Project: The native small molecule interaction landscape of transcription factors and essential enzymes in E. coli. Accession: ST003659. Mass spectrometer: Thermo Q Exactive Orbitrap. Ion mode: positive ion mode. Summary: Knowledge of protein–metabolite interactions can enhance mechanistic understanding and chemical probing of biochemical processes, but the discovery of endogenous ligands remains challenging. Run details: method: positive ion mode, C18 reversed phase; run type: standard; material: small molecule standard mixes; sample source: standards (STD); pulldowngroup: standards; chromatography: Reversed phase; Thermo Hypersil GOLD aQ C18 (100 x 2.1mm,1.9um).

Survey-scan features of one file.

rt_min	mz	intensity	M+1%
0.12	301.908	2.3e4	-
0.13	223.931	1.0e5	-
0.13	313.847	6.3e4	-
0.13	380.803	4.0e4	-
0.13	309.944	3.4e4	-
0.15	164.985	2.0e5	-
0.15	327.863	1.2e5	-
0.15	189.978	1.1e5	-
0.15	265.901	8.9e4	-
0.15	293.896	8.3e4	-
0.15	494.733	7.0e4	-
0.15	249.886	6.5e4	-
0.15	351.850	5.3e4	-
0.15	351.839	5.0e4	-
0.15	406.792	4.7e4	-
0.15	371.772	4.2e4	-
0.15	210.948	4.1e4	-
0.15	569.699	3.8e4	-
0.15	362.793	3.6e4	-
0.15	307.913	3.6e4	-
0.15	271.858	3.5e4	-
0.15	251.886	3.4e4	-
0.15	397.881	3.3e4	-
0.15	206.988	3.0e4	-
0.15	497.770	3.0e4	-
0.15	250.933	3.0e4	-
0.15	260.898	2.8e4	-
0.15	383.188	2.6e4	-
0.15	170.914	2.5e4	-
0.15	274.909	2.5e4	-
0.15	511.786	2.5e4	-
0.15	206.868	2.1e4	-
0.17	422.803	1.9e5	19
0.17	179.880	1.9e5	-
0.17	207.876	1.6e5	-
0.17	162.878	1.6e5	-
0.17	379.834	1.5e5	-
0.17	226.923	1.4e5	-
0.17	274.897	1.4e5	-
0.17	383.866	1.3e5	-
0.17	240.938	1.3e5	-
0.17	159.946	1.2e5	-
0.17	316.797	1.2e5	-
0.17	277.881	1.1e5	-
0.17	195.875	1.1e5	-
0.17	245.865	1.0e5	-
0.17	393.850	1.0e5	-
0.17	367.822	1.0e5	-
0.17	334.808	9.3e4	-
0.17	379.805	9.2e4	-
0.17	177.865	8.9e4	-
0.17	324.852	8.9e4	-
0.17	190.964	8.3e4	-
0.17	361.795	8.3e4	-
0.17	225.886	8.0e4	-
0.17	207.886	7.5e4	-
0.17	198.854	7.0e4	-
0.17	335.806	6.8e4	-
0.17	230.890	6.3e4	-
0.17	365.855	6.1e4	-
0.17	168.938	6.1e4	-
0.17	252.959	6.0e4	-
0.17	196.883	6.0e4	-
0.17	249.042	5.9e4	-
0.17	294.903	5.9e4	-
0.17	332.841	5.8e4	-
0.17	209.891	5.3e4	-
0.17	404.793	5.0e4	-
0.17	277.891	5.0e4	-
0.17	159.982	4.8e4	-
0.17	519.241	4.8e4	-
0.17	342.887	4.6e4	-
0.17	420.809	4.6e4	-
0.17	317.795	4.6e4	-
0.17	195.896	4.3e4	-
0.17	174.962	4.3e4	-
0.17	541.705	4.2e4	-
0.17	353.806	4.1e4	-
0.17	203.874	4.0e4	-
0.17	225.897	3.8e4	-
0.17	216.874	3.6e4	-
0.17	479.730	3.6e4	-
0.17	234.900	3.6e4	-
0.17	466.788	3.6e4	-
0.17	225.927	3.4e4	-
0.17	234.911	3.4e4	-
0.17	341.879	3.3e4	-
0.17	365.826	3.2e4	-
0.17	159.969	3.2e4	-
0.17	329.178	3.1e4	-
0.17	170.866	3.1e4	-
0.17	449.736	3.1e4	-
0.17	176.951	2.9e4	-
0.17	540.741	2.9e4	-
0.17	354.912	2.8e4	-
0.17	413.785	2.8e4	-
0.17	219.967	2.7e4	-
0.17	159.956	2.7e4	-
0.17	320.831	2.6e4	-
0.17	395.818	2.5e4	-
